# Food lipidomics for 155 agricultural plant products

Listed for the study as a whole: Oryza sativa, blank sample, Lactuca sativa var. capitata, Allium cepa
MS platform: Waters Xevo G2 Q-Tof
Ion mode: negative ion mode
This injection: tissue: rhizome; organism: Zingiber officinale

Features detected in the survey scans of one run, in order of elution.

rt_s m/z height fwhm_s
860 341.052 2.5e2 3
860 189.860 2.1e2 2
860 132.869 4.7e2 2
860 127.868 2.2e2 2
861 136.862 2.7e2 3
861 100.935 2.4e2 4
861 221.846 4.6e2 2
861 210.953 2.7e2 2
861 219.842 7.2e2 4
861 100.931 1.7e2 3
861 320.717 3.8e2 4
861 178.975 3.2e2 2
862 187.861 2.8e2 4
862 210.949 2.7e2 2
862 132.060 2.3e2 3
863 221.840 4.4e2 4
863 121.039 1.6e2 2
863 132.868 5.6e2 2
863 142.879 2.6e2 2
863 178.977 2.0e2 3
864 255.819 2.5e2 2
864 162.841 1.8e2 2
864 324.711 1.9e2 4
864 243.899 1.7e2 2
865 195.810 3.0e2 2
865 116.019 2.2e2 1
865 107.020 1.9e2 2
865 261.895 3.5e2 2
865 197.806 3.1e2 4
866 132.868 2.1e2 2
867 134.865 5.9e2 3
867 187.866 4.1e2 1
867 263.888 2.8e2 2
867 210.948 2.6e2 3
867 138.017 1.8e2 2
867 320.711 3.5e2 1
868 219.845 7.0e2 7
868 182.922 3.2e2 2
868 303.940 2.2e2 1
